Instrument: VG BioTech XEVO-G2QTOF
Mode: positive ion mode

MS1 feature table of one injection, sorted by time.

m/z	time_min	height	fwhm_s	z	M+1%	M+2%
188.955	8.12	1.6e2	4	-	-	-
141.981	8.12	1.5e2	6	-	-	-
547.213	8.12	2.5e2	4	-	-	-
548.215	8.14	1.3e2	2	-	-	-
184.985	8.14	4.8e2	15	-	-	-
147.930	8.14	2.3e2	7	-	-	-
130.050	8.14	1.9e2	5	-	-	-
190.955	8.14	1.5e2	6	-	-	-
113.016	8.14	2.2e2	1	-	-	-
156.990	8.14	1.8e2	3	-	-	-
167.143	8.14	1.7e2	2	-	-	-
94.045	8.15	2.3e2	1	-	-	-
609.171	8.15	1.6e2	2	-	-	-
149.931	8.15	1.5e2	2	-	-	-
450.119	8.15	1.4e2	2	-	-	-
182.986	8.15	1.3e2	2	-	-	-
171.152	8.15	1.3e2	2	-	-	-
648.225	8.15	1.9e2	2	-	-	-
295.229	8.16	2.2e2	4	-	-	-
224.164	8.16	2.1e2	2	-	-	-
156.986	8.16	1.4e2	6	-	-	-
227.199	8.16	1.4e2	3	-	-	-
186.979	8.17	2.9e2	3	-	-	-
142.124	8.17	1.7e2	4	-	-	-
130.965	8.17	1.4e2	3	-	-	-
223.990	8.18	2.4e2	2	-	-	-
149.929	8.18	2.2e2	8	-	-	-
297.244	8.18	1.8e2	6	-	-	-
251.137	8.18	1.5e2	4	-	-	-
224.168	8.18	1.9e2	3	-	-	-
171.148	8.18	1.4e2	4	-	-	-
90.506	8.21	6.0e2	2	-	-	-
139.986	8.21	3.6e2	3	-	-	-
167.144	8.21	1.3e2	3	-	-	-
112.520	8.21	1.9e2	3	-	-	-
224.165	8.22	2.7e2	3	-	-	-
186.984	8.22	1.3e2	3	-	-	-
449.107	8.23	4.8e2	7	1	31	-
415.213	8.23	3.2e2	3	-	-	-
251.204	8.23	1.5e2	4	-	-	-
112.516	8.23	1.8e2	4	-	-	-
648.221	8.23	1.5e2	3	-	-	-
156.989	8.23	1.5e2	3	-	-	-
110.019	8.23	2.8e2	3	-	-	-
143.038	8.23	2.0e2	2	-	-	-
355.099	8.23	1.4e2	2	-	-	-
148.060	8.24	1.5e2	5	-	-	-
167.104	8.25	1.9e2	1	-	-	-
460.264	8.25	1.3e2	5	-	-	-
101.070	8.25	1.5e2	2	-	-	-
91.501	8.26	1.4e2	2	-	-	-
258.280	8.26	1.2e2	1	-	-	-
279.230	8.27	1.8e2	6	-	-	-
297.238	8.27	1.4e2	3	-	-	-
90.504	8.27	2.9e2	5	-	-	-
91.504	8.27	1.3e2	3	-	-	-
190.958	8.28	1.7e2	8	-	-	-
240.160	8.28	1.7e2	1	-	-	-
94.046	8.28	1.5e2	3	-	-	-
142.122	8.28	1.3e2	3	-	-	-
147.929	8.29	2.2e2	2	-	-	-
648.204	8.29	1.4e2	2	-	-	-
295.228	8.29	1.9e2	2	-	-	-
153.126	8.29	1.4e2	6	-	-	-
199.169	8.30	2.3e2	1	-	-	-
224.162	8.30	1.7e2	4	-	-	-
281.244	8.30	2.5e2	2	-	-	-
171.150	8.31	1.6e2	2	-	-	-
111.521	8.31	3.4e2	10	-	-	-
224.167	8.31	1.9e2	5	-	-	-
69.071	8.31	2.1e2	1	-	-	-
511.198	8.31	1.3e2	6	-	-	-
213.182	8.31	1.2e2	2	-	-	-
94.043	8.32	2.0e2	1	-	-	-
182.962	8.32	1.4e2	3	-	-	-
335.198	8.32	1.2e2	2	-	-	-
111.116	8.32	3.1e2	3	-	-	-
281.250	8.32	2.8e2	3	-	-	-
130.009	8.32	2.0e2	2	-	-	-
188.962	8.32	1.5e2	3	-	-	-
90.503	8.32	3.0e2	2	-	-	-
295.218	8.32	1.6e2	1	-	-	-
149.131	8.32	1.3e2	3	-	-	-
149.930	8.33	2.2e2	1	-	-	-
251.200	8.33	1.5e2	1	-	-	-
169.978	8.34	1.3e2	4	-	-	-
297.244	8.34	2.4e2	2	-	-	-
188.956	8.34	1.7e2	5	-	-	-
141.982	8.34	1.6e2	5	-	-	-
156.988	8.34	1.3e2	6	-	-	-
211.168	8.34	1.3e2	4	-	-	-
186.984	8.35	2.2e2	4	-	-	-
579.257	8.35	1.3e2	4	-	-	-
91.504	8.35	1.4e2	4	-	-	-
449.110	8.36	4.6e2	8	-	-	-
353.271	8.38	5.9e2	3	-	-	-
184.985	8.38	4.8e2	13	-	-	-
279.234	8.38	3.7e2	4	-	-	-
381.079	8.38	1.8e2	5	-	-	-
130.051	8.39	2.5e2	2	-	-	-
281.245	8.39	2.1e2	4	-	-	-
381.073	8.39	1.4e2	3	-	-	-
175.146	8.39	1.3e2	4	-	-	-
90.506	8.39	4.0e2	7	-	-	-
186.979	8.39	2.6e2	5	-	-	-
147.930	8.39	1.8e2	5	-	-	-
149.931	8.39	1.7e2	5	-	-	-
223.987	8.39	1.3e2	4	-	-	-
199.167	8.39	1.5e2	2	-	-	-
353.265	8.40	3.9e2	5	-	-	-
176.095	8.40	1.2e2	1	-	-	-
140.996	8.41	1.8e2	5	-	-	-
171.151	8.41	1.4e2	2	-	-	-
184.987	8.41	4.4e2	2	-	-	-
227.200	8.41	1.8e2	2	-	-	-
527.197	8.41	1.3e2	6	-	-	-
224.162	8.41	2.7e2	7	-	-	-
131.534	8.41	1.7e2	3	-	-	-
368.148	8.41	1.2e2	2	-	-	-
139.984	8.42	2.1e2	6	-	-	-
355.102	8.42	2.1e2	9	-	-	-
186.983	8.43	1.9e2	2	-	-	-
335.203	8.43	1.5e2	3	-	-	-
148.061	8.43	1.3e2	2	-	-	-
648.206	8.43	1.4e2	2	-	-	-
261.222	8.43	1.3e2	1	-	-	-
355.112	8.44	1.4e2	1	-	-	-
251.200	8.45	2.0e2	3	-	-	-
156.987	8.45	1.5e2	3	-	-	-
184.985	8.45	5.8e2	22	-	-	-
94.045	8.45	2.6e2	3	-	-	-
295.228	8.45	1.6e2	2	-	-	-
190.953	8.45	1.6e2	3	-	-	-
113.016	8.45	2.8e2	3	-	-	-
355.103	8.45	2.1e2	4	-	-	-
648.226	8.45	1.7e2	2	-	-	-
449.091	8.46	1.8e2	2	-	-	-
281.246	8.46	2.9e2	1	-	-	-
223.988	8.46	2.2e2	3	-	-	-
251.137	8.46	1.4e2	1	-	-	-
450.105	8.46	1.2e2	2	-	-	-
112.520	8.47	3.0e2	2	-	-	-
140.995	8.47	1.2e2	3	-	-	-
109.521	8.47	1.3e2	4	-	-	-
279.228	8.47	3.5e2	5	-	-	-
113.018	8.48	1.9e2	4	-	-	-
213.184	8.48	1.7e2	2	-	-	-
102.033	8.48	1.3e2	1	-	-	-
188.960	8.48	1.8e2	2	-	-	-
165.983	8.48	1.6e2	3	-	-	-
195.175	8.48	1.2e2	5	-	-	-
139.987	8.49	4.4e2	3	-	-	-
297.243	8.49	3.2e2	3	-	-	-
355.097	8.49	2.1e2	5	-	-	-
91.501	8.49	1.5e2	1	-	-	-
148.057	8.49	1.4e2	3	-	-	-
335.195	8.49	2.1e2	2	-	-	-
149.930	8.49	1.5e2	2	-	-	-
130.007	8.50	2.2e2	4	-	-	-
227.198	8.50	1.6e2	4	-	-	-
154.991	8.50	1.4e2	1	-	-	-
527.186	8.50	1.2e2	2	-	-	-
297.237	8.50	1.6e2	1	-	-	-
188.956	8.51	1.6e2	4	-	-	-
213.191	8.51	1.4e2	2	-	-	-
476.277	8.51	1.3e2	3	-	-	-
158.003	8.51	4.2e2	2	-	-	-
142.123	8.52	1.8e2	5	-	-	-
181.125	8.52	4.3e2	5	-	-	-
186.979	8.52	2.7e2	5	-	-	-
90.502	8.52	1.8e2	4	-	-	-
181.121	8.53	4.8e2	4	-	-	-
213.150	8.53	5.8e2	6	-	-	-
449.105	8.53	4.9e2	7	-	-	-
518.324	8.53	3.7e2	4	-	-	-
337.210	8.53	2.0e2	2	-	-	-
279.232	8.55	5.8e2	7	-	-	-
281.249	8.55	3.4e2	11	-	-	-
110.019	8.55	3.2e2	3	-	-	-
94.045	8.55	2.2e2	3	-	-	-
153.125	8.55	1.5e2	5	-	-	-
112.518	8.56	2.8e2	4	-	-	-
648.206	8.56	1.4e2	5	-	-	-
102.034	8.56	1.4e2	3	-	-	-
131.532	8.56	1.3e2	3	-	-	-
148.062	8.56	1.3e2	5	-	-	-
171.149	8.56	1.6e2	6	-	-	-
355.112	8.56	1.6e2	4	-	-	-
342.305	8.56	1.5e2	5	-	-	-
90.505	8.57	4.5e2	6	-	-	-
158.002	8.57	4.3e2	1	-	-	-
251.146	8.57	1.4e2	4	-	-	-
140.991	8.57	1.5e2	1	-	-	-
141.980	8.57	1.4e2	2	-	-	-
181.120	8.59	1.6e2	1	-	-	-
353.265	8.59	1.4e2	3	-	-	-
450.112	8.59	1.2e2	1	-	-	-
90.508	8.59	2.9e2	4	-	-	-
151.035	8.59	1.9e2	1	-	-	-
165.982	8.59	1.6e2	1	-	-	-
199.167	8.59	1.2e2	6	-	-	-
153.128	8.59	1.7e2	3	-	-	-
190.956	8.59	1.7e2	1	-	-	-
251.199	8.59	1.6e2	3	-	-	-
297.243	8.60	3.1e2	4	-	-	-
188.956	8.60	2.2e2	2	-	-	-
113.015	8.60	2.7e2	2	-	-	-
147.933	8.60	1.3e2	1	-	-	-
142.122	8.61	2.1e2	3	-	-	-
293.211	8.61	2.0e2	3	-	-	-
355.102	8.62	2.3e2	2	-	-	-
156.988	8.63	1.6e2	8	-	-	-
147.929	8.63	1.3e2	2	-	-	-
113.017	8.63	2.4e2	5	-	-	-
297.249	8.63	2.3e2	2	-	-	-
281.238	8.63	1.4e2	2	-	-	-
335.196	8.64	1.9e2	2	-	-	-
106.086	8.64	1.7e2	2	-	-	-
153.135	8.64	1.5e2	3	-	-	-
223.988	8.65	1.9e2	5	-	-	-
90.501	8.65	1.7e2	2	-	-	-
141.984	8.65	2.4e2	3	-	-	-
171.152	8.65	1.6e2	1	-	-	-
114.017	8.65	1.2e2	1	-	-	-
279.232	8.65	4.1e2	8	-	-	-
227.200	8.66	1.6e2	4	-	-	-
449.107	8.66	3.8e2	4	-	-	-
186.981	8.66	2.9e2	2	-	-	-
94.044	8.66	2.3e2	4	-	-	-
110.019	8.66	2.0e2	2	-	-	-
610.413	8.66	1.6e2	1	-	-	-
148.058	8.66	1.3e2	2	-	-	-
158.002	8.67	3.7e2	5	-	-	-
281.245	8.67	1.9e2	2	-	-	-
223.986	8.67	2.2e2	5	-	-	-
151.036	8.68	1.9e2	2	-	-	-
195.991	8.68	1.7e2	2	-	-	-
109.520	8.69	1.4e2	1	-	-	-
355.102	8.69	2.7e2	4	-	-	-
449.116	8.69	2.3e2	5	-	-	-
130.007	8.69	1.9e2	4	-	-	-
112.517	8.69	1.8e2	1	-	-	-
171.147	8.69	1.4e2	3	-	-	-
199.170	8.69	1.4e2	2	-	-	-
113.016	8.70	2.4e2	7	-	-	-
142.124	8.70	1.8e2	3	-	-	-
297.246	8.70	1.6e2	3	-	-	-
224.161	8.70	2.9e2	5	-	-	-
213.185	8.70	1.3e2	4	-	-	-
90.506	8.73	3.6e2	4	-	-	-
140.994	8.74	1.5e2	3	-	-	-
227.197	8.74	1.4e2	3	-	-	-
151.037	8.74	2.2e2	1	-	-	-
157.999	8.74	1.8e2	5	-	-	-
149.931	8.74	1.5e2	2	-	-	-
111.524	8.74	2.8e2	3	-	-	-
186.979	8.74	1.9e2	3	-	-	-
297.239	8.74	1.8e2	5	-	-	-
147.932	8.74	1.8e2	1	-	-	-
523.260	8.74	1.7e2	1	-	-	-
281.256	8.74	1.5e2	1	-	-	-
156.992	8.74	1.4e2	2	-	-	-
148.059	8.75	1.7e2	4	-	-	-
141.979	8.75	1.6e2	3	-	-	-
281.242	8.75	1.3e2	1	-	-	-
251.200	8.75	1.3e2	5	-	-	-
295.227	8.75	1.3e2	4	-	-	-
450.116	8.75	1.2e2	1	-	-	-
449.107	8.76	3.4e2	7	-	-	-
224.167	8.76	2.2e2	5	-	-	-
186.986	8.76	1.2e2	2	-	-	-
153.125	8.76	1.5e2	1	-	-	-
648.208	8.76	1.3e2	2	-	-	-
223.986	8.77	1.7e2	2	-	-	-
335.204	8.77	1.2e2	3	-	-	-
115.964	8.78	1.6e2	1	-	-	-
449.092	8.78	1.4e2	5	-	-	-
141.986	8.78	1.2e2	2	-	-	-
523.276	8.79	2.4e2	1	-	-	-
186.977	8.79	3.2e2	1	-	-	-
281.247	8.79	2.9e2	2	-	-	-
130.005	8.79	1.4e2	1	-	-	-
437.265	8.79	1.3e2	3	-	-	-
227.199	8.80	1.7e2	2	-	-	-
158.002	8.80	3.7e2	4	-	-	-
91.503	8.81	1.8e2	2	-	-	-
151.033	8.81	1.6e2	5	-	-	-
131.533	8.81	1.6e2	2	-	-	-
195.993	8.81	1.7e2	2	-	-	-
297.247	8.81	1.7e2	4	-	-	-
223.990	8.82	2.0e2	2	-	-	-
156.990	8.82	1.7e2	2	-	-	-
355.102	8.82	1.7e2	2	-	-	-
190.957	8.83	1.7e2	5	-	-	-
295.224	8.83	1.4e2	5	-	-	-
102.032	8.84	1.3e2	3	-	-	-
184.983	8.84	5.7e2	1	-	-	-
111.521	8.84	3.8e2	9	-	-	-
110.019	8.84	2.5e2	2	-	-	-
141.983	8.84	2.4e2	3	-	-	-
224.167	8.84	2.3e2	3	-	-	-
279.229	8.84	2.2e2	6	-	-	-
281.246	8.84	1.8e2	2	-	-	-
101.070	8.84	1.6e2	1	-	-	-
158.006	8.85	3.0e2	2	-	-	-
148.060	8.85	1.4e2	7	-	-	-
131.534	8.85	1.4e2	6	-	-	-
281.254	8.86	1.7e2	3	-	-	-
139.987	8.86	4.6e2	13	-	-	-
90.507	8.86	3.8e2	4	-	-	-
163.038	8.87	6.3e2	7	-	-	-
94.043	8.87	1.5e2	4	-	-	-
113.017	8.87	2.7e2	6	-	-	-
450.115	8.87	1.3e2	3	-	-	-
223.992	8.88	1.7e2	6	-	-	-
110.019	8.88	1.5e2	3	-	-	-
156.994	8.88	1.2e2	4	-	-	-
142.122	8.90	2.2e2	2	-	-	-
91.502	8.90	2.0e2	4	-	-	-
188.956	8.90	1.7e2	11	-	-	-
165.983	8.92	1.5e2	3	-	-	-
176.090	8.92	1.4e2	3	-	-	-
130.049	8.92	2.1e2	3	-	-	-
449.112	8.92	3.8e2	6	-	-	-
141.982	8.92	1.5e2	2	-	-	-
110.016	8.93	1.4e2	2	-	-	-
297.243	8.94	2.2e2	2	-	-	-
130.005	8.94	2.3e2	1	-	-	-
449.098	8.94	2.2e2	2	-	-	-
110.021	8.94	1.8e2	3	-	-	-
353.213	8.94	1.4e2	2	-	-	-
281.250	8.94	2.5e2	1	-	-	-
142.121	8.94	2.0e2	2	-	-	-
335.200	8.94	1.7e2	2	-	-	-
91.500	8.94	1.3e2	2	-	-	-
355.100	8.95	1.9e2	2	-	-	-
281.244	8.96	1.8e2	2	-	-	-
128.107	8.96	1.7e2	3	-	-	-
279.232	8.96	3.7e2	9	1	24	-
149.931	8.97	2.0e2	2	-	-	-
130.009	8.97	1.2e2	3	-	-	-
90.507	8.97	3.1e2	1	-	-	-
141.982	8.97	1.9e2	1	-	-	-
142.123	8.98	1.5e2	9	-	-	-
279.225	8.98	2.0e2	1	-	-	-
151.035	8.98	1.4e2	2	-	-	-
163.038	8.98	5.1e2	3	-	-	-
165.979	8.98	1.5e2	2	-	-	-
112.518	8.99	2.0e2	8	-	-	-
251.139	8.99	1.7e2	3	-	-	-
449.120	8.99	1.5e2	2	-	-	-
99.079	8.99	1.3e2	2	-	-	-
186.980	9.00	2.0e2	2	-	-	-
153.129	9.00	1.6e2	5	-	-	-
281.248	9.00	2.8e2	4	-	-	-
141.982	9.00	1.8e2	3	-	-	-
188.957	9.00	1.7e2	3	-	-	-
224.165	9.01	3.6e2	3	-	-	-
94.045	9.01	2.0e2	3	-	-	-
195.995	9.01	1.3e2	2	-	-	-
295.222	9.01	1.4e2	2	-	-	-
227.201	9.02	1.3e2	8	-	-	-
457.187	9.02	2.6e2	4	-	-	-
456.673	9.02	2.1e2	2	-	-	-
130.008	9.03	1.8e2	4	-	-	-
91.505	9.03	1.4e2	2	-	-	-
182.962	9.04	1.3e2	6	-	-	-
648.216	9.04	1.8e2	4	-	-	-
456.685	9.05	5.3e2	5	1	16	-
90.510	9.05	1.4e2	2	-	-	-
158.002	9.05	2.3e2	4	-	-	-
449.104	9.06	5.0e2	5	-	-	-
213.185	9.06	2.1e2	2	-	-	-
251.136	9.06	1.4e2	4	-	-	-
106.084	9.08	1.4e2	5	-	-	-
158.957	9.08	1.2e2	6	-	-	-
156.990	9.09	2.2e2	1	-	-	-
224.167	9.09	2.0e2	4	-	-	-
381.072	9.09	1.9e2	1	-	-	-
141.985	9.10	2.2e2	1	-	-	-
355.106	9.10	1.5e2	4	-	-	-
285.333	9.10	1.4e2	1	-	-	-
158.963	9.10	1.4e2	1	-	-	-
102.034	9.10	1.2e2	2	-	-	-
478.294	9.10	3.0e2	4	-	-	-
113.017	9.10	2.9e2	2	-	-	-
520.351	9.10	2.1e2	1	-	-	-
130.050	9.10	1.7e2	2	-	-	-
281.251	9.11	2.2e2	2	-	-	-
157.999	9.11	2.0e2	3	-	-	-
224.165	9.11	3.1e2	1	-	-	-
188.955	9.11	2.0e2	1	-	-	-
111.522	9.12	3.4e2	1	-	-	-
151.035	9.12	1.5e2	4	-	-	-
190.958	9.12	1.3e2	4	-	-	-
153.128	9.12	1.9e2	2	-	-	-
94.043	9.12	1.4e2	3	-	-	-
91.507	9.12	1.3e2	2	-	-	-
130.048	9.12	2.1e2	3	-	-	-
141.983	9.13	2.0e2	3	-	-	-
